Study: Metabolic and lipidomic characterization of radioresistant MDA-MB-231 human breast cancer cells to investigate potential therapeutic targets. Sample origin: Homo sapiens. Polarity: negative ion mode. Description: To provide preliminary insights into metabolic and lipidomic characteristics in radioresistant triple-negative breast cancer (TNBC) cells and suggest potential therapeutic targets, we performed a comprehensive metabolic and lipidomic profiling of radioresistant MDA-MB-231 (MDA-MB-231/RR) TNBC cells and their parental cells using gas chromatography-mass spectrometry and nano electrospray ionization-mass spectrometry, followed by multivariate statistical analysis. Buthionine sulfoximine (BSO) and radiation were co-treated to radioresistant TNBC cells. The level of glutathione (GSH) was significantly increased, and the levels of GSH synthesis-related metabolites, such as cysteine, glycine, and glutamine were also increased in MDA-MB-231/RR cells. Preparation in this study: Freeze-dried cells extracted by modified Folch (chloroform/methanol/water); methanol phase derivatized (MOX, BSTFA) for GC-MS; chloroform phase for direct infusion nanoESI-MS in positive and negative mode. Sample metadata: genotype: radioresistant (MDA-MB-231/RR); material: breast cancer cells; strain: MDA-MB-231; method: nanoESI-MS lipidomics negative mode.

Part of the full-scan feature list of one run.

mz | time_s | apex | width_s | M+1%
631.6 | 21 | 3.1e3 | 4 | -
601.1 | 21 | 3.0e3 | 3 | -
554.3 | 21 | 2.5e3 | 5 | -
807.1 | 21 | 6.1e3 | 8 | -
581.1 | 21 | 4.6e3 | 10 | -
1066.6 | 21 | 4.5e3 | 6 | -
511.1 | 21 | 4.2e3 | 5 | -
833.4 | 21 | 3.4e3 | 1 | -
864.7 | 21 | 2.6e3 | 4 | -
589.9 | 21 | 4.8e3 | 2 | -
580.3 | 21 | 4.5e3 | 7 | -
805.6 | 21 | 4.3e3 | 9 | -
552.1 | 21 | 4.1e3 | 10 | -
810.0 | 21 | 3.9e3 | 14 | -
722.6 | 21 | 3.9e3 | 9 | -
533.5 | 21 | 3.1e3 | 12 | -
1038.6 | 21 | 3.1e3 | 5 | -
656.2 | 21 | 2.8e3 | 4 | -
808.7 | 21 | 5.9e3 | 12 | -
580.2 | 21 | 5.2e3 | 8 | -
775.6 | 21 | 3.7e3 | 8 | -
539.6 | 21 | 3.2e3 | 3 | -
762.7 | 21 | 2.9e3 | 1 | -
750.6 | 21 | 4.2e3 | 3 | -
613.4 | 21 | 3.8e3 | 1 | -
626.2 | 21 | 3.5e3 | 8 | -
637.1 | 21 | 3.1e3 | 5 | -
600.9 | 21 | 2.8e3 | 5 | -
749.8 | 21 | 2.8e3 | 1 | -
819.5 | 21 | 3.8e3 | 9 | -
550.8 | 21 | 3.1e3 | 3 | -
632.4 | 21 | 4.4e3 | 23 | -
560.0 | 21 | 4.0e3 | 2 | -
883.6 | 21 | 3.0e3 | 3 | -
666.1 | 22 | 4.3e3 | 6 | -
550.2 | 22 | 3.7e3 | 3 | -
783.3 | 22 | 3.6e3 | 3 | -
1063.9 | 22 | 2.9e3 | 7 | 106
847.4 | 22 | 2.8e3 | 4 | -
658.1 | 22 | 2.5e3 | 5 | -
887.6 | 22 | 6.4e3 | 5 | -
718.6 | 22 | 6.3e3 | 5 | -
761.2 | 22 | 6.0e3 | 2 | -
567.1 | 22 | 5.2e3 | 6 | -
833.9 | 22 | 3.7e3 | 10 | -
831.3 | 22 | 3.2e3 | 6 | -
535.6 | 22 | 5.9e3 | 2 | -
589.6 | 22 | 3.9e3 | 9 | -
774.5 | 22 | 3.5e3 | 4 | -
581.9 | 22 | 3.3e3 | 1 | -
1086.0 | 22 | 2.5e3 | 10 | 88
784.0 | 22 | 4.9e3 | 18 | -
613.9 | 22 | 4.6e3 | 7 | -
591.8 | 22 | 4.3e3 | 1 | -
835.8 | 22 | 3.5e3 | 1 | -
1012.5 | 22 | 2.8e3 | 5 | -
1070.1 | 22 | 2.7e3 | 3 | -
1037.5 | 22 | 2.6e3 | 12 | -
599.0 | 22 | 2.6e3 | 5 | -
804.2 | 22 | 2.5e3 | 5 | -
748.6 | 22 | 5.6e3 | 2 | -
1063.4 | 22 | 2.8e3 | 7 | -
638.1 | 22 | 2.8e3 | 4 | -
804.8 | 22 | 2.7e3 | 1 | -
1064.1 | 22 | 2.7e3 | 3 | -
637.0 | 22 | 2.6e3 | 1 | -
865.5 | 22 | 2.6e3 | 2 | -
811.3 | 22 | 2.6e3 | 3 | -
558.8 | 22 | 6.5e3 | 1 | -
587.7 | 22 | 5.6e3 | 4 | -
630.1 | 22 | 3.6e3 | 7 | -
604.8 | 22 | 3.2e3 | 8 | -
760.7 | 22 | 6.4e3 | 2 | -
607.7 | 22 | 5.4e3 | 3 | -
1060.4 | 22 | 4.1e3 | 2 | -
551.0 | 22 | 4.0e3 | 3 | -
791.7 | 22 | 2.6e3 | 1 | -
636.7 | 22 | 2.5e3 | 19 | -
534.4 | 22 | 5.1e3 | 2 | -
540.0 | 22 | 3.1e3 | 17 | -
745.5 | 22 | 3.1e3 | 10 | -
1062.1 | 22 | 3.0e3 | 4 | -
773.6 | 22 | 2.9e3 | 6 | -
1088.5 | 22 | 2.8e3 | 2 | 88
1012.8 | 22 | 2.8e3 | 1 | -
612.5 | 23 | 5.1e3 | 3 | -
595.3 | 23 | 4.8e3 | 4 | -
589.0 | 23 | 4.5e3 | 11 | -
834.4 | 23 | 4.2e3 | 8 | -
861.6 | 23 | 3.4e3 | 5 | -
510.3 | 23 | 3.3e3 | 5 | -
1041.6 | 23 | 3.0e3 | 9 | -
578.8 | 23 | 2.7e3 | 5 | -
844.4 | 23 | 2.7e3 | 5 | -
576.2 | 23 | 4.8e3 | 9 | -
784.8 | 23 | 4.8e3 | 8 | -
835.6 | 23 | 4.4e3 | 6 | -
719.5 | 23 | 3.9e3 | 2 | -
599.7 | 23 | 3.6e3 | 14 | -
1042.6 | 23 | 3.4e3 | 8 | -
1068.3 | 23 | 2.9e3 | 6 | -
1086.5 | 23 | 2.5e3 | 10 | -
613.4 | 23 | 3.6e3 | 1 | -
791.3 | 23 | 3.0e3 | 3 | -
721.6 | 23 | 3.0e3 | 7 | -
618.1 | 23 | 2.9e3 | 8 | -
792.4 | 23 | 2.8e3 | 4 | -
887.6 | 23 | 5.8e3 | 5 | -
836.5 | 23 | 4.9e3 | 2 | -
759.3 | 23 | 4.3e3 | 3 | -
775.7 | 23 | 3.6e3 | 3 | -
776.5 | 23 | 3.2e3 | 4 | -
830.9 | 23 | 2.9e3 | 8 | -
772.2 | 23 | 2.7e3 | 2 | -
614.0 | 23 | 4.7e3 | 7 | -
606.2 | 23 | 4.2e3 | 6 | -
1067.9 | 23 | 3.5e3 | 8 | -
577.4 | 23 | 3.3e3 | 4 | -
1042.7 | 23 | 3.1e3 | 3 | -
766.5 | 23 | 3.0e3 | 4 | -
590.1 | 23 | 5.1e3 | 14 | -
596.1 | 23 | 4.9e3 | 6 | -
718.7 | 23 | 4.5e3 | 1 | -
577.1 | 23 | 3.8e3 | 11 | -
593.5 | 23 | 3.3e3 | 1 | -
569.1 | 23 | 2.8e3 | 6 | -
568.6 | 23 | 2.7e3 | 1 | -
578.3 | 23 | 6.1e3 | 4 | -
580.2 | 23 | 4.9e3 | 9 | -
551.8 | 23 | 3.3e3 | 2 | -
833.9 | 23 | 3.3e3 | 3 | -
1061.3 | 23 | 3.0e3 | 9 | -
642.1 | 23 | 2.8e3 | 13 | -
601.0 | 23 | 2.6e3 | 5 | -
616.3 | 23 | 5.6e3 | 2 | -
593.3 | 23 | 4.1e3 | 8 | -
749.6 | 23 | 3.8e3 | 8 | -
641.2 | 23 | 3.0e3 | 6 | -
604.3 | 23 | 2.8e3 | 6 | -
1068.6 | 23 | 2.7e3 | 4 | 102
539.6 | 23 | 2.7e3 | 1 | -
818.3 | 24 | 5.8e3 | 6 | -
594.9 | 24 | 4.5e3 | 4 | -
1065.9 | 24 | 3.6e3 | 8 | -
762.2 | 24 | 3.2e3 | 3 | -
888.7 | 24 | 3.0e3 | 3 | -
659.0 | 24 | 2.7e3 | 5 | -
539.0 | 24 | 6.1e3 | 7 | -
773.2 | 24 | 3.6e3 | 1 | -
722.5 | 24 | 3.6e3 | 5 | -
1087.3 | 24 | 3.5e3 | 2 | 71
605.9 | 24 | 2.9e3 | 3 | -
865.5 | 24 | 2.7e3 | 2 | -
776.8 | 24 | 2.7e3 | 1 | -
632.2 | 24 | 4.4e3 | 12 | -
783.9 | 24 | 4.3e3 | 2 | -
631.0 | 24 | 4.3e3 | 14 | -
539.0 | 24 | 6.5e3 | 4 | -
718.5 | 24 | 5.1e3 | 2 | 72
582.0 | 24 | 4.6e3 | 5 | -
556.2 | 24 | 3.3e3 | 7 | -
637.1 | 24 | 3.0e3 | 3 | -
614.8 | 24 | 3.0e3 | 6 | -
792.5 | 24 | 2.8e3 | 3 | 67
628.2 | 24 | 2.5e3 | 7 | -
592.2 | 24 | 5.0e3 | 9 | -
834.4 | 24 | 3.4e3 | 2 | -
635.0 | 24 | 2.7e3 | 12 | -
611.4 | 24 | 6.7e3 | 8 | -
615.9 | 24 | 6.5e3 | 3 | -
790.5 | 24 | 4.6e3 | 6 | -
818.6 | 24 | 4.3e3 | 2 | -
633.0 | 24 | 3.9e3 | 7 | -
746.5 | 24 | 2.7e3 | 16 | -
588.1 | 24 | 5.4e3 | 7 | -
509.2 | 24 | 5.3e3 | 13 | -
863.6 | 24 | 4.3e3 | 2 | -
1067.6 | 24 | 4.0e3 | 6 | -
806.1 | 24 | 3.6e3 | 6 | -
579.1 | 24 | 3.5e3 | 5 | -
1039.5 | 24 | 3.4e3 | 8 | -
820.4 | 24 | 2.9e3 | 6 | -
846.4 | 24 | 2.7e3 | 4 | -
559.0 | 24 | 6.3e3 | 1 | -
607.4 | 24 | 5.0e3 | 2 | -
749.6 | 24 | 3.2e3 | 6 | -
560.5 | 25 | 4.8e3 | 4 | -
534.1 | 25 | 3.7e3 | 6 | -
626.3 | 25 | 3.7e3 | 2 | -
844.4 | 25 | 3.0e3 | 7 | -
820.6 | 25 | 2.9e3 | 1 | -
599.6 | 25 | 2.8e3 | 2 | -
539.3 | 25 | 4.6e3 | 1 | -
784.6 | 25 | 4.0e3 | 7 | -
861.5 | 25 | 3.7e3 | 5 | -
1068.4 | 25 | 3.1e3 | 6 | 84
1061.4 | 25 | 3.1e3 | 3 | -
533.9 | 25 | 3.1e3 | 4 | -
623.7 | 25 | 2.5e3 | 4 | -
568.2 | 25 | 5.2e3 | 6 | -
